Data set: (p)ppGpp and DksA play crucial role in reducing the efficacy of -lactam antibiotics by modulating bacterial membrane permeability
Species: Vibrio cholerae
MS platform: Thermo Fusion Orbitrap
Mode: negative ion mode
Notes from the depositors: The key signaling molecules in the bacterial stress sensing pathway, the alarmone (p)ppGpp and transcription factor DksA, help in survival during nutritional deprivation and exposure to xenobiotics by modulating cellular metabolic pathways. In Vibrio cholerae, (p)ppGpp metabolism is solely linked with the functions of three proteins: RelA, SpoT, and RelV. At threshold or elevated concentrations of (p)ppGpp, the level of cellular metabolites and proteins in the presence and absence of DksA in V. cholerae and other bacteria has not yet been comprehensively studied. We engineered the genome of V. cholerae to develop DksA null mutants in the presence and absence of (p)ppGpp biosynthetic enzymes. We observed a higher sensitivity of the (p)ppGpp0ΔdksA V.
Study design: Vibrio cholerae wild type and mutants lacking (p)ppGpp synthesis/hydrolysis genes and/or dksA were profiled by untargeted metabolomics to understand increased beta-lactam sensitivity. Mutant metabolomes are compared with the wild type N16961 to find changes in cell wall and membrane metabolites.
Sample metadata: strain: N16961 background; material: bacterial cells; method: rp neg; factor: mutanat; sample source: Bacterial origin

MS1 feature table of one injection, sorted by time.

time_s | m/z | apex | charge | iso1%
283 | 112.9991 | 1.7e4 | - | -
283 | 223.8396 | 7.0e3 | - | -
283 | 198.9364 | 5.2e3 | - | -
283 | 94.9948 | 4.3e3 | - | -
283 | 365.8836 | 4.1e3 | - | -
283 | 181.9765 | 3.7e3 | - | -
283 | 150.9987 | 3.2e3 | - | -
283 | 224.9993 | 2.9e3 | - | -
284 | 90.9926 | 1.5e4 | - | -
284 | 289.8857 | 7.1e3 | - | -
284 | 144.9431 | 5.1e3 | - | -
284 | 214.9534 | 4.7e3 | - | -
284 | 179.9811 | 3.9e3 | - | -
284 | 248.8873 | 3.6e3 | - | -
284 | 203.8863 | 2.8e3 | - | -
286 | 96.9694 | 3.4e4 | - | -
286 | 258.1461 | 3.3e4 | - | -
286 | 561.5405 | 2.5e4 | - | -
286 | 327.1177 | 9.6e3 | - | -
286 | 421.8837 | 6.2e3 | - | -
286 | 185.1182 | 4.7e3 | - | -
286 | 141.0190 | 4.0e3 | - | -
286 | 85.0293 | 3.8e3 | - | -
286 | 510.8815 | 3.0e3 | - | -
288 | 223.9629 | 5.4e3 | - | -
288 | 587.9962 | 4.8e3 | - | -
288 | 90.7736 | 4.1e3 | - | -
288 | 270.9710 | 4.1e3 | - | -
288 | 125.0243 | 4.0e3 | - | -
288 | 243.9469 | 3.5e3 | - | -
288 | 456.8788 | 3.2e3 | - | -
290 | 82.9717 | 3.0e4 | - | -
290 | 269.2124 | 3.5e3 | - | -
292 | 245.1145 | 1.0e4 | - | -
292 | 136.8628 | 7.5e3 | - | -
292 | 617.2232 | 3.6e3 | - | -
292 | 262.9119 | 3.5e3 | - | -
293 | 90.7728 | 7.9e3 | - | -
293 | 209.0667 | 7.2e3 | - | -
293 | 174.8288 | 4.8e3 | - | -
293 | 320.8646 | 4.1e3 | - | -
293 | 375.8439 | 3.8e3 | - | -
293 | 134.9878 | 3.7e3 | - | -
293 | 146.9316 | 3.5e3 | - | -
293 | 201.1133 | 3.1e3 | - | -
293 | 227.9668 | 3.1e3 | - | -
293 | 269.8380 | 2.7e3 | - | -
295 | 306.9377 | 1.6e4 | - | -
295 | 88.0402 | 6.8e3 | - | -
295 | 433.8368 | 4.9e3 | - | -
295 | 147.9700 | 4.9e3 | - | -
295 | 207.9761 | 4.1e3 | - | -
295 | 317.8924 | 3.9e3 | - | -
295 | 112.0039 | 3.5e3 | - | -
295 | 242.8876 | 3.4e3 | - | -
295 | 233.8611 | 2.6e3 | - | -
297 | 164.8360 | 2.0e4 | - | -
297 | 168.8362 | 1.5e4 | - | -
297 | 163.0379 | 1.3e4 | - | -
297 | 253.8270 | 5.4e3 | - | -
297 | 172.8320 | 4.9e3 | - | -
297 | 68.9955 | 4.7e3 | - | -
297 | 283.9133 | 2.7e3 | - | -
299 | 132.8677 | 3.1e4 | - | -
299 | 195.8552 | 6.4e3 | - | -
299 | 192.9934 | 6.4e3 | - | -
299 | 297.9008 | 4.8e3 | - | -
299 | 187.0612 | 4.6e3 | - | -
299 | 259.0013 | 3.4e3 | - | -
299 | 385.8738 | 3.3e3 | - | -
300 | 436.8774 | 4.1e3 | - | -
300 | 162.8933 | 3.8e3 | - | -
300 | 599.8713 | 3.7e3 | - | -
300 | 122.8940 | 3.5e3 | - | -
300 | 139.0148 | 2.9e3 | - | -
302 | 316.1516 | 1.0e4 | - | -
302 | 330.1674 | 7.2e3 | - | -
302 | 127.0014 | 4.0e3 | - | -
302 | 211.9145 | 3.7e3 | - | -
302 | 172.0615 | 3.3e3 | - | -
302 | 344.9114 | 3.2e3 | - | -
304 | 90.9932 | 1.7e4 | - | -
304 | 209.9191 | 8.8e3 | - | -
304 | 114.9896 | 6.4e3 | - | -
304 | 454.5336 | 5.7e3 | - | -
304 | 214.9534 | 4.5e3 | - | -
304 | 191.0137 | 4.0e3 | - | -
304 | 191.9308 | 3.9e3 | - | -
304 | 356.8308 | 3.8e3 | - | -
304 | 220.1470 | 3.6e3 | - | -
304 | 398.8869 | 3.4e3 | - | -
306 | 454.0316 | 2.6e4 | - | -
306 | 302.8991 | 6.3e3 | - | -
306 | 244.9856 | 4.8e3 | - | -
306 | 146.9828 | 4.0e3 | - | -
306 | 339.9925 | 3.6e3 | - | -
306 | 200.9980 | 3.2e3 | - | -
307 | 460.0701 | 3.4e4 | - | -
307 | 409.0728 | 3.3e4 | - | -
307 | 134.0471 | 2.6e4 | - | -
